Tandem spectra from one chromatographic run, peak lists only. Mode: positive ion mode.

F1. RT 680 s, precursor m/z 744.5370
mass/charge Relative
=======================
120.967     3
158.102     2
167.086     2
180.071     2
184.073     11
194.175     3
251.095     3
279.260     3
290.147     4
298.144     2
305.173     3
308.148     20
326.166     3
335.101     2
385.272     6
419.238     3
423.188     2
436.281     2
438.303     2
462.244     2
572.396     4
577.532     2
684.512     13
685.519     6
740.490     2
741.512     3
742.520     7
744.536     100

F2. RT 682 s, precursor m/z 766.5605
mass/charge Relative
=======================
155.147     5
162.978     5
164.010     9
184.074     100
185.078     6
186.131     6
197.020     6
204.178     6
207.207     6
259.091     5
261.257     4
279.213     5
280.274     4
281.229     7
293.133     4
308.153     7
319.089     6
324.137     6
328.163     6
460.280     4
510.258     4
608.529     7
625.519     14
626.511     4
629.480     5
679.281     5
727.460     14
764.453     5

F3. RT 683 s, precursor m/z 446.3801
mass/charge Relative
=======================
95.054      9
123.077     7
127.006     9
155.107     8
166.070     7
191.141     6
209.087     11
277.108     5
292.201     7
293.133     5
305.205     7
307.294     7
318.251     11
319.214     6
347.142     5
400.239     8
429.366     6
443.396     10
446.379     100

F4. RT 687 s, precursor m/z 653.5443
mass/charge Relative
=======================
123.047     12
163.114     14
181.117     13
191.116     10
192.137     28
207.073     10
217.194     10
218.118     10
220.098     28
225.076     14
225.142     10
234.115     19
236.127     12
237.122     10
249.072     9
262.106     46
263.107     11
264.122     100
264.156     18
265.123     21
280.116     40
282.131     43
325.172     11
351.171     11
432.235     9
544.358     54
545.370     21
650.443     13

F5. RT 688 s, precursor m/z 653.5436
mass/charge Relative
=======================
121.067     6
123.047     6
150.101     8
168.099     7
190.087     12
190.121     17
192.137     15
193.139     6
208.129     5
216.104     10
218.119     6
220.095     17
225.073     6
236.130     14
238.152     6
262.106     44
263.109     10
264.120     100
265.125     16
280.116     24
282.133     30
283.130     11
305.168     9
370.227     5
371.261     6
421.246     5
432.235     16
544.354     39

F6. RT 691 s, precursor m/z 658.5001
mass/charge Relative
=======================
95.091      1
135.047     1
136.085     1
149.064     1
192.128     1
196.127     1
226.074     1
227.090     4
237.111     1
243.078     1
282.132     2
283.178     1
313.271     1
368.203     1
432.230     2
434.250     8
435.257     1
436.253     2
544.364     2
546.374     22
547.379     8
548.369     2
549.331     2
549.395     1
601.444     2
602.448     1
656.484     8
658.499     100

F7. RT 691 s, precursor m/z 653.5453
mass/charge Relative
=======================
95.073      5
104.110     3
151.144     2
165.125     4
169.052     2
190.126     4
191.129     4
192.140     19
193.141     7
233.115     2
236.127     9
237.129     7
238.140     3
254.135     3
255.098     3
262.106     10
264.124     100
265.125     15
266.130     5
282.130     29
283.133     8
295.124     2
308.159     3
394.291     3
413.301     2
440.329     3
544.363     5
546.369     3

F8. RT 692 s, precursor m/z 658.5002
mass/charge Relative
=======================
107.970     1
150.091     1
154.091     1
199.099     1
225.077     4
227.088     1
231.057     1
237.133     1
264.116     1
265.126     3
266.127     1
267.129     1
283.094     1
283.139     2
304.115     1
322.119     1
416.244     2
427.247     1
434.252     8
435.253     1
489.304     1
544.370     1
546.376     27
547.376     9
548.379     1
550.343     1
656.482     1
658.500     100

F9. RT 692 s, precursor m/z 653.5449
mass/charge Relative
=======================
99.048      3
150.092     6
162.130     3
163.110     7
164.112     3
168.106     4
181.114     4
190.125     16
191.129     3
192.138     18
208.133     3
210.122     3
218.118     8
236.127     13
237.133     4
264.122     100
264.182     3
265.122     11
282.130     42
283.134     12
321.321     3
357.195     3
379.192     3
395.165     3
402.116     3
461.220     3
563.563     3
651.450     3

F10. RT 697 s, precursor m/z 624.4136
mass/charge Relative
=======================
121.101     7
152.158     9
185.077     8
196.065     8
197.157     6
209.087     5
221.109     5
223.095     6
227.115     8
251.161     6
254.180     8
295.145     6
300.302     7
341.189     6
351.212     5
383.136     7
439.197     33
479.219     6
495.263     100
496.269     25
497.269     8
551.329     59
552.327     20
569.532     8
607.391     10
608.398     10
609.430     6
622.035     5

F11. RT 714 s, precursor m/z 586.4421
mass/charge Relative
=======================
95.088      7
123.046     6
181.122     7
192.186     10
306.132     7
306.254     8
362.195     9
418.247     39
419.257     14
445.301     5
456.459     5
474.313     100
475.319     40
518.397     8
525.358     6
530.384     38
530.539     7
531.383     20
586.440     8

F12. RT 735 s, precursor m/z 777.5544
mass/charge Relative
=======================
86.102      14
105.072     12
107.090     18
146.987     37
151.159     13
165.170     13
169.131     14
184.076     23
209.077     12
225.088     11
265.068     11
267.086     11
385.207     11
411.188     11
413.207     11
413.321     11
415.034     11
465.239     35
575.508     30
597.485     96
598.495     30
601.582     12
642.773     14
695.454     12
721.482     100
722.476     21
775.554     33
777.546     43

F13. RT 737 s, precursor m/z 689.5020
mass/charge Relative
=======================
117.094     6
123.042     6
124.122     8
135.082     6
140.995     7
141.087     6
149.063     5
165.130     7
181.084     5
211.066     8
219.211     5
228.235     6
233.074     9
251.128     6
266.218     6
325.207     5
355.178     5
355.220     7
391.252     7
442.307     6
465.255     18
555.275     5
569.488     7
577.388     17
578.374     12
630.592     7
686.436     10
689.506     100

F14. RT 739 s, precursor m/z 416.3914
mass/charge Relative
=======================
112.078     5
122.093     3
123.083     5
123.104     3
137.063     10
137.093     4
150.096     20
151.106     5
152.093     5
166.071     6
178.119     5
183.071     5
188.116     5
192.143     3
196.102     4
236.156     6
288.281     5
313.020     7
333.287     4
401.291     4
416.391     100

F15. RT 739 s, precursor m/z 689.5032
mass/charge Relative
=======================
148.126     4
205.145     3
209.083     4
226.121     4
253.122     4
269.141     6
283.119     3
287.141     4
291.124     3
314.126     3
329.155     4
352.113     5
362.199     3
385.184     4
403.277     4
435.411     3
465.258     5
466.261     3
469.322     4
499.238     4
546.348     4
549.494     4
577.367     16
625.521     4
629.112     4
687.445     4
687.582     5
689.504     100

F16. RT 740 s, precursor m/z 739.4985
mass/charge Relative
=======================
184.077     29
273.263     5
369.162     5
397.194     4
397.228     4
451.299     5
455.310     5
576.528     6
683.524     5
737.435     4
739.498     100

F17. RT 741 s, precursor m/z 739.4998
mass/charge Relative
=======================
86.104      3
119.088     3
137.063     3
169.040     3
184.079     4
185.076     2
188.149     3
197.083     3
213.107     2
237.114     2
239.240     3
251.127     2
253.131     3
279.167     2
307.115     2
317.226     4
409.266     2
424.067     3
523.473     3
556.518     2
565.307     2
571.029     2
575.496     3
599.508     3
611.339     2
679.469     2
736.393     2
739.497     100

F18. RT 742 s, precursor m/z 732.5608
mass/charge Relative
=======================
86.099      8
98.987      8
113.064     6
120.971     8
135.116     6
141.099     7
147.121     7
149.140     11
155.022     8
175.155     9
184.078     100
185.082     15
187.147     11
224.102     7
239.116     7
255.219     7
258.234     7
328.240     12
339.290     15
383.240     7
393.298     13
418.334     9
428.185     10
444.254     7
471.219     6
524.484     9
591.577     7
604.536     9

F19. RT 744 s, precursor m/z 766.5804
mass/charge Relative
=======================
135.119     7
149.098     6
150.053     6
184.075     100
199.176     9
199.206     7
201.178     8
227.214     9
241.009     9
263.139     6
278.138     7
283.146     7
294.162     14
312.145     6
322.118     7
340.134     7
366.034     6
366.207     6
378.201     7
480.337     8
480.376     6
487.225     14
501.158     6
581.497     6
623.497     6
626.533     9
667.474     7
763.408     6

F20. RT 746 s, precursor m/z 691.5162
mass/charge Relative
=======================
181.088     3
195.069     3
196.142     3
224.060     2
241.067     3
258.117     2
263.201     3
267.124     2
276.120     3
296.123     2
309.327     3
310.206     2
343.164     2
375.253     2
389.312     3
418.295     3
463.232     2
463.341     2
473.323     3
503.455     3
549.488     3
577.376     13
579.388     14
580.396     7
598.204     2
655.607     2
689.501     30
691.516     100

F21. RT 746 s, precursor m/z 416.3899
mass/charge Relative
=======================
105.075     4
122.107     7
123.111     3
145.048     4
150.095     24
151.097     3
165.120     3
190.126     5
191.121     3
203.029     4
237.148     3
246.159     4
268.090     4
359.251     3
371.242     3
416.390     100

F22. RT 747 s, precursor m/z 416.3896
mass/charge Relative
=======================
111.083     3
124.126     3
137.098     3
150.066     3
150.094     21
151.100     2
153.112     4
163.147     3
164.109     8
178.124     2
183.113     4
195.152     3
207.134     2
211.154     3
293.143     3
322.315     3
414.502     2
416.388     100

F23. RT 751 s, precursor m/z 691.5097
mass/charge Relative
=======================
125.135     4
153.164     2
157.087     2
201.112     2
205.139     2
213.017     3
224.067     3
277.171     2
329.148     3
353.188     2
356.135     2
359.250     2
448.301     2
465.243     7
466.246     4
468.278     2
545.476     2
555.301     2
577.372     8
578.380     6
579.378     8
580.390     6
602.545     2
633.427     2
679.739     2
688.535     2
689.492     44
691.511     100

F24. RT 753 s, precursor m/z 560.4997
mass/charge Relative
=======================
97.070      6
137.059     6
151.140     4
154.119     6
163.110     4
165.088     4
184.116     5
205.117     5
213.110     6
233.079     4
237.105     4
239.124     7
247.135     7
261.146     7
305.128     6
309.310     6
347.316     7
363.317     4
372.184     5
405.332     4
446.360     4
471.348     4
487.302     4
502.443     4
557.424     4
557.470     4
558.492     7
560.495     100

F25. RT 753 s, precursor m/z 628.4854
mass/charge Relative
=======================
101.073     7
181.107     6
209.116     7
215.107     5
235.206     7
251.086     6
297.289     6
298.080     7
304.101     5
338.190     5
367.175     6
369.180     8
384.198     5
425.193     5
437.231     6
509.251     6
560.497     87
561.504     100
562.460     5
562.496     12

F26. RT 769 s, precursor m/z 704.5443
mass/charge Relative
=======================
124.045     5
143.104     5
184.074     100
184.123     7
185.076     10
188.109     5
190.124     11
226.125     6
244.145     7
245.119     11
250.137     5
261.187     6
263.115     5
276.087     8
286.138     19
287.147     12
293.096     5
304.153     16
309.281     6
322.162     19
323.190     8
350.160     9
434.290     20
462.280     15
547.438     5
577.305     5
624.522     5
704.540     32

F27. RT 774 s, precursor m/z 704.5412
mass/charge Relative
=======================
123.037     5
161.134     6
171.112     6
179.076     6
181.085     6
184.074     100
185.074     13
229.111     5
237.107     5
245.113     6
245.146     5
281.133     5
286.141     17
288.152     5
293.168     5
299.060     7
304.149     11
322.162     27
323.168     10
350.164     16
358.207     6
368.160     7
400.272     5
409.286     5
434.283     14
462.284     6
479.262     6
593.442     5

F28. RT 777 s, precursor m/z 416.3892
mass/charge Relative
=======================
109.107     7
111.044     5
122.101     11
123.044     4
123.080     5
137.062     6
150.096     24
151.073     6
164.108     4
192.144     3
225.116     3
227.129     4
305.143     4
315.279     3
416.387     100

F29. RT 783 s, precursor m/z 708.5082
mass/charge Relative
=======================
184.073     100
185.075     14
193.119     5
213.049     5
225.073     5
250.186     6
251.161     7
265.132     5
301.224     6
396.205     5
407.219     7
455.250     6
462.276     5
494.012     5
494.275     5
495.256     28
496.271     7
551.332     28
552.331     13
553.337     13
607.383     54
608.386     20
610.386     5
663.452     23
664.448     32
664.511     6
669.443     6
708.500     8

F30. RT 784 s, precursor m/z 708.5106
mass/charge Relative
=======================
179.067     6
184.072     76
185.069     4
186.067     6
235.088     5
304.150     5
367.146     7
387.191     6
393.339     6
413.164     5
439.193     16
449.212     5
450.351     5
467.361     5
495.266     55
496.269     17
497.274     7
551.327     100
552.318     21
553.329     9
607.389     91
608.391     48
609.402     9
654.482     5
663.457     55
664.450     45
665.461     4
705.544     6

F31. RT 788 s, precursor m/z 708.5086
mass/charge Relative
=======================
184.075     47
185.076     4
383.145     2
439.202     8
440.199     2
495.263     60
496.271     21
551.325     100
552.330     37
553.331     7
607.387     94
608.390     41
609.391     10
610.405     2
663.448     76
664.450     37
665.460     7

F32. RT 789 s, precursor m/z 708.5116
mass/charge Relative
=======================
184.074     69
185.077     6
439.201     12
440.205     3
495.266     70
496.265     19
497.273     3
551.327     100
552.333     27
553.338     5
607.391     78
608.394     32
608.468     2
609.395     9
663.453     64
664.456     30
665.461     6
708.517     3

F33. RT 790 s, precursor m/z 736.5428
mass/charge Relative
=======================
113.059     4
184.075     100
184.170     5
185.077     11
185.994     5
186.077     8
195.091     4
215.102     4
239.233     5
309.294     6
312.208     4
335.179     6
337.167     5
340.300     4
347.208     3
361.275     5
496.266     5
575.499     4
592.568     5
597.397     4
597.491     10
608.396     3
649.332     3
665.441     3
680.472     3
695.459     6
732.564     3
734.567     6

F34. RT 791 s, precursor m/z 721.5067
mass/charge Relative
=======================
86.102      7
93.075      6
95.090      6
97.069      6
105.070     7
123.116     6
125.163     6
129.056     9
146.987     11
155.145     6
173.134     6
177.166     7
184.075     22
185.085     6
245.222     5
266.283     17
279.270     15
361.272     100
362.295     15
363.257     5
364.261     35
419.263     6
540.476     7
542.493     17
583.505     6
664.467     23
666.487     11
685.435     10

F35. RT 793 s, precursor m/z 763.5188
mass/charge Relative
=======================
97.080      2
100.117     6
101.075     100
102.079     7
184.074     50
185.077     10
607.389     2
759.578     2

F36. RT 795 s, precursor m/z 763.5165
mass/charge Relative
=======================
100.117     10
101.074     93
102.074     4
184.074     100
185.078     13
186.082     2
551.331     2
577.515     3
607.384     6
663.448     3
759.575     5

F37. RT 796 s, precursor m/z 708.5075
mass/charge Relative
=======================
125.002     2
184.073     100
185.076     11
186.078     3
495.262     11
496.273     3
551.325     16
552.327     5
607.388     12
608.388     4
663.448     7
664.457     2

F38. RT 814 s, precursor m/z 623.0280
mass/charge Relative
=======================
84.965      13
120.083     21
123.046     13
159.094     17
179.103     14
232.922     16
233.998     15
245.155     18
251.121     15
265.249     12
352.953     12
415.963     14
426.857     13
435.002     16
454.055     13
457.706     16
472.695     13
473.196     22
475.012     13
475.992     14
490.759     17
539.999     100
540.997     15
558.024     15
558.073     13
582.908     16
586.079     16
623.031     50

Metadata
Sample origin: Homo sapiens
MS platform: maXis
Method: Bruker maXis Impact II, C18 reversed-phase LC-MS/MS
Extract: ethyl acetate and methanol
Material: sputum
Clinical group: cystic fibrosis
Study: Longitudinal CF Sputum Samples
Repository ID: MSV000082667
